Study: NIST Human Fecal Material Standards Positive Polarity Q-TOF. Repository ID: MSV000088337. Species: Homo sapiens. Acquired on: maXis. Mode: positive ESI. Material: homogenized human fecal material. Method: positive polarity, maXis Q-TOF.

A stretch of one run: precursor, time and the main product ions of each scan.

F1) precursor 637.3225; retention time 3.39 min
344.172,"100";
637.323,"50";
343.164,"41";
469.257,"22";
345.175,"20";
512.239,"15";
470.261,"8";
513.241,"5"

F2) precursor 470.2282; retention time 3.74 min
345.144,"100";
180.100,"25";
346.147,"22";
157.059,"12";
468.308,"10";
347.157,"5";
156.075,"4"

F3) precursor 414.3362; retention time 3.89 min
414.336,"100";
168.102,"2";
180.099,"2";
412.314,"2";
112.074,"2";
412.248,"1";
398.341,"1";
290.139,"1";
166.084,"1";
133.098,"1"

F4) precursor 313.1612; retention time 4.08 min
313.160,"100";
105.033,"11";
149.058,"11";
131.082,"10";
93.067,"10";
133.100,"9";
107.049,"8";
109.101,"8";
182.156,"8";
81.068,"7"

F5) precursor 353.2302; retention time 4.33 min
353.229,"100";
159.116,"16";
84.080,"14";
351.216,"14";
183.110,"12";
171.115,"11";
145.099,"10";
133.099,"10";
95.083,"10";
119.084,"8"

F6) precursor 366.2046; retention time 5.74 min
366.204,"100";
227.185,"5"

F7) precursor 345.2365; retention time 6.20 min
343.222,"100";
345.236,"89";
135.043,"10";
121.098,"6";
179.065,"5"

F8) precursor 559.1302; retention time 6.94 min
559.132,"100";
557.258,"12";
357.071,"9";
225.047,"6";
223.061,"5";
226.948,"5";
301.058,"5";
301.212,"4";
358.070,"4";
287.005,"4"

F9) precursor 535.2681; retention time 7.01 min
535.270,"100";
507.273,"8";
509.294,"7";
506.230,"4";
447.218,"3";
508.280,"3";
435.258,"3";
449.237,"3";
533.381,"3";
184.887,"2"

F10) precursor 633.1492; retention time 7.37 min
633.149,"100";
226.951,"24";
158.963,"16";
630.274,"11";
357.064,"8";
631.480,"7";
630.479,"7";
362.930,"5";
329.242,"4";
90.975,"4"

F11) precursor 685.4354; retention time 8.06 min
685.435,"100";
226.951,"2";
682.489,"1";
216.922,"1";
683.631,"1";
683.465,"1";
158.963,"1";
682.987,"1";
90.976,"1";
682.605,"1"

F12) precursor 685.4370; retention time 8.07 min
685.434,"100";
216.919,"1";
682.485,"1";
683.613,"1";
226.949,"1"

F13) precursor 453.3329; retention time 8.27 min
187.035,"100";
188.040,"21";
453.332,"16";
216.926,"4";
205.046,"4"

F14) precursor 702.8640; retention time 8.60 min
226.950,"100";
158.962,"21";
362.926,"13";
90.975,"6";
430.913,"6";
227.954,"5";
294.937,"4"

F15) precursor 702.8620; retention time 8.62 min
226.950,"100";
158.963,"23";
362.926,"14";
90.976,"7";
294.940,"6";
430.912,"5";
227.953,"4"
